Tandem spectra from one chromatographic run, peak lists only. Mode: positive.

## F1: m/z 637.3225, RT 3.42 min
major [above 25% of base peak]: 344.1711 637.3227 343.1638 | minor [below 25%]: 345.1746 469.2559 512.2382 470.2590 513.2421 346.1773 468.2472 180.0996 271.1436 471.2633 635.3085

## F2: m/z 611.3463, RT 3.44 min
major [above 25% of base peak]: 466.2329 467.2386 468.2465 611.3432 591.3170 359.1584 343.1640 344.1706 486.2589 | minor [below 25%]: 345.1777 180.1000 470.2628 360.1628 609.3271

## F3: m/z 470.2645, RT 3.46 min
major [above 25% of base peak]: 345.1795 470.2649 344.1719 | minor [below 25%]: 346.1826 182.0904 166.0842 180.0998 285.1581 156.0746 110.0692 126.0890 343.1647 468.3069 347.1776

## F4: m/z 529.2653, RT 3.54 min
major [above 25% of base peak]: 239.1009 | minor [below 25%]: 386.1702 240.1037 180.0983 224.0771 388.1858 387.1712 327.1570 402.2025 229.1523 374.1688 511.2531 181.1018 120.0790

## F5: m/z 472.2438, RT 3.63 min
major [above 25% of base peak]: 180.0996 | minor [below 25%]: 347.1590 303.1688 181.1031 168.0638 345.1802 124.0735 348.1617 470.2649 168.0997 304.1710 166.0843 346.1828 182.1042

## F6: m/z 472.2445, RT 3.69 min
major [above 25% of base peak]: 180.0997 | minor [below 25%]: 347.1590 303.1697 181.1035 168.0992 168.0635 166.0846 348.1621 124.0729 157.0578 345.1824 304.1714 126.0888 470.2617

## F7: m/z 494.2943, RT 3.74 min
major [above 25% of base peak]: 414.3363 396.3259 415.3395 | minor [below 25%]: 397.3289 494.2936 184.0713 180.1000 416.3429 398.3382 474.3561

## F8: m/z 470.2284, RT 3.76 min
major [above 25% of base peak]: 345.1439 180.0999 | minor [below 25%]: 346.1462 347.1571 303.1705 181.1028 327.1333 168.0995 168.0627 157.0583 124.0736 468.3113 317.1496 166.0861

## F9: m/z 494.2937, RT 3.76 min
major [above 25% of base peak]: 414.3360 396.3250 415.3392 | minor [below 25%]: 416.3505 397.3285 494.2934 180.0998 184.0709 398.3400 417.3521 367.1278 166.0841 303.1702 368.1310

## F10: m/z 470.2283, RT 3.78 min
major [above 25% of base peak]: 345.1434 | minor [below 25%]: 346.1468 180.0999 347.1534 347.1060 327.1330 317.1472 303.1692 181.1025 166.0476 157.0591 309.1204

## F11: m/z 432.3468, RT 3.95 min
major [above 25% of base peak]: 432.3469 414.3365 | minor [below 25%]: 162.1264 415.3395 180.0992 140.1051 273.2198 146.0244 396.3248 242.1188 300.1248 139.1098 161.1298 166.0851

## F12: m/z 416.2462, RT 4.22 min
major [above 25% of base peak]: 230.1187 242.1193 184.1139 228.1029 288.1255 | minor [below 25%]: 132.0081 231.1222 224.1076 187.0759 158.0245 216.1010 243.1239 182.0973 158.0981

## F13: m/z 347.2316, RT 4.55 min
major [above 25% of base peak]: 347.2325 175.0845 221.0897 149.0686 218.0781 91.0532 256.2632 287.2117 | minor [below 25%]: 192.0655 330.2068 180.0999 244.2059 176.0874 130.0623

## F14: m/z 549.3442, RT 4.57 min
major [above 25% of base peak]: 180.0999 257.1636 422.2432 | minor [below 25%]: 134.0941 255.1477 547.3558 181.1033 423.2474 258.1682 424.2585 305.1847 132.0787 299.1744 256.1509

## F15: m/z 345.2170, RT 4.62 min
major [above 25% of base peak]: 240.2307 180.0991 285.1953 | minor [below 25%]: 241.2336 284.1991 146.0578 345.2180 206.0655 181.1021 219.0750 184.0715 256.2612 286.1991 319.1068

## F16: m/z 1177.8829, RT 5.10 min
major [above 25% of base peak]: 357.2784 358.2815 | minor [below 25%]: 375.2888 785.5935 786.5970 376.2922 339.2673 359.2847 767.5828 787.6009 393.2990 768.5859 340.2706 391.2835

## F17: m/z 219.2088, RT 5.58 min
major [above 25% of base peak]: 143.0705 128.0597 115.0517 92.0476 | minor [below 25%]: 142.0625 204.0795 144.0741 205.0860 203.0822 129.0636 202.0748 93.0539 116.0575 178.0748

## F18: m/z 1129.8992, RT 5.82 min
major [above 25% of base peak]: 359.2935 360.2969 | minor [below 25%]: 341.2827 323.2723 342.2859 361.2998 195.1358 149.1303 249.1829 263.1989 223.1672 169.1201 209.1515 163.1459

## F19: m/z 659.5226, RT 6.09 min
major [above 25% of base peak]: 359.2552 | minor [below 25%]: 360.2586 323.2547 321.2390 361.2630 324.2585

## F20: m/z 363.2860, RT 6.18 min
major [above 25% of base peak]: 363.2867 294.3146 | minor [below 25%]: 361.2721 346.3103 131.0847 93.0657 361.2303

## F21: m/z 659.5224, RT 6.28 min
major [above 25% of base peak]: 321.2391 361.2705 | minor [below 25%]: 322.2425 362.2740 359.2544 323.2519 363.2822 360.2588

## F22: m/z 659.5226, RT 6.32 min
major [above 25% of base peak]: 321.2395 361.2712 | minor [below 25%]: 322.2425 359.2556 362.2744 363.2850 323.2525 360.2585 345.2379 357.2396 364.2907

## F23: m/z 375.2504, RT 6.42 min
major [above 25% of base peak]: 375.2507 | minor [below 25%]: 121.0993 120.0762 107.0836 373.2572 137.1284 119.0842 125.0189 357.2688 145.1012 247.1747 109.0973

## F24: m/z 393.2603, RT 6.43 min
major [above 25% of base peak]: 393.2611 | minor [below 25%]: 345.2350 95.0837 81.0681 133.0995 333.2386 86.0974 391.3615 109.0996 334.2357 93.0653 237.0810 309.2592

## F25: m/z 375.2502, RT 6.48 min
major [above 25% of base peak]: 375.2500 | minor [below 25%]: 113.0581 373.2605 114.0605 95.0835 91.0506 95.0466 163.1446 107.0828 321.2575 125.0205 81.0696

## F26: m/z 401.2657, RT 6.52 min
major [above 25% of base peak]: 401.2655 | minor [below 25%]: 399.3067 341.2432 120.0763 135.1146 113.0562 399.2487 161.1298 95.0831 163.1454 121.0999 147.1137 145.0990 125.0176

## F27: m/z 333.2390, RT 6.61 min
major [above 25% of base peak]: 333.2391 | minor [below 25%]: 331.2262

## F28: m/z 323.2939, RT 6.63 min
major [above 25% of base peak]: 323.2949 95.0837 81.0682 93.0686 113.0574 91.0527 87.0424 121.0987 135.1148 79.0525 95.0480 | minor [below 25%]: 105.0678 83.0841 133.0989

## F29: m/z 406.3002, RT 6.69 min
major [above 25% of base peak]: 404.2841 403.2819 | minor [below 25%]: 406.2976 237.1084 344.2623 147.1153 404.3824 279.1613 120.0801

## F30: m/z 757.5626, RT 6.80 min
major [above 25% of base peak]: 377.2657 403.2817 404.2847 | minor [below 25%]: 378.2688 401.2654 405.2930 379.2758 402.2685 125.0187 406.2982

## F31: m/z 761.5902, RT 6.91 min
major [above 25% of base peak]: 403.2811 404.2847 | minor [below 25%]: 381.2968 405.2939 377.2655 401.2650 378.2690 382.2993 379.2778 406.2975 337.2697 402.2685 125.0183

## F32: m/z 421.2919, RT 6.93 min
major [above 25% of base peak]: 421.2923 | minor [below 25%]: 419.2796 361.2725 419.4015 189.1621 418.3990 295.1460 362.2671

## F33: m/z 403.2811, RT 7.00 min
major [above 25% of base peak]: 403.2809 | minor [below 25%]: 137.0567 360.3202 401.2706 113.0563 95.0469 177.0880

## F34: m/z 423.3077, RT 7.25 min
major [above 25% of base peak]: 423.3079 | minor [below 25%]: 237.1054 421.2984 321.1458 123.0388 179.0646 277.1431 131.0800 216.9239 421.2357

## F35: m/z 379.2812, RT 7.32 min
major [above 25% of base peak]: 379.2820 | minor [below 25%]: 319.2592 320.2629 377.2616 377.1871

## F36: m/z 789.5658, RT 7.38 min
major [above 25% of base peak]: 789.5654 | minor [below 25%]: 415.2819 397.2704 398.2730 416.2841 787.5507

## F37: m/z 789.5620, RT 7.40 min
major [above 25% of base peak]: 789.5641 | minor [below 25%]: 787.5457 397.2703 415.2808 416.2817 398.2768

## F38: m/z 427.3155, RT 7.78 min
major [above 25% of base peak]: 427.3158 | minor [below 25%]: 158.9609 90.9751 226.9496 184.8846 237.1091 425.3555 195.0945 238.1136 253.1438 123.0387 281.1031 365.2275 202.8961

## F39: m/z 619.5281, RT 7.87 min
major [above 25% of base peak]: 619.5273 323.2552 | minor [below 25%]: 324.2574 540.0054 345.2380 477.9921 617.5101 558.0227 393.9672 158.9657 321.2403 415.9691 475.9861 616.4868

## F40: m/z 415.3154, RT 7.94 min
major [above 25% of base peak]: 415.3146 | minor [below 25%]: 345.2356 413.3235 346.2417

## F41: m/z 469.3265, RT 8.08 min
major [above 25% of base peak]: 469.3270 104.9902 | minor [below 25%]: 409.3070 200.9507 410.3100 237.1082 467.2672 323.1493 105.9937 295.1561 184.8841 179.0651

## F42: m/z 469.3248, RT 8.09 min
major [above 25% of base peak]: 469.3265 104.9909 | minor [below 25%]: 409.3084 200.9523 237.1068 295.1512

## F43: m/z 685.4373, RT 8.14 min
major [above 25% of base peak]: 685.4366 | minor [below 25%]: 345.2382 682.5523 683.5621 683.4420 683.5027 682.4891 346.2377 226.9494

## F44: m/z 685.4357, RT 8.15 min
major [above 25% of base peak]: 685.4374 | minor [below 25%]: 345.2391 683.5891 683.4465 682.6158

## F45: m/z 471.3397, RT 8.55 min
major [above 25% of base peak]: 471.3433 104.9900 200.9501 | minor [below 25%]: 411.3179 412.3292 90.9755 64.9755 119.0040 158.9602

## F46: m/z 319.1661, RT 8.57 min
major [above 25% of base peak]: 319.1645 | minor [below 25%]: 278.1405 184.8866 213.1103 237.1116 182.8923 236.0993 214.1131

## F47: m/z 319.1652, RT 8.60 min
major [above 25% of base peak]: 319.1661 | minor [below 25%]: 184.8898 213.1119 237.1127 238.1120 214.1155 107.0605

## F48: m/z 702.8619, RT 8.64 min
major [above 25% of base peak]: 226.9495 | minor [below 25%]: 158.9617 362.9261 430.9125 90.9752 294.9350 227.9508 228.9549

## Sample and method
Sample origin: Homo sapiens
Mass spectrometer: maXis
Run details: material: homogenized human fecal material; method: positive polarity, maXis Q-TOF
Dataset: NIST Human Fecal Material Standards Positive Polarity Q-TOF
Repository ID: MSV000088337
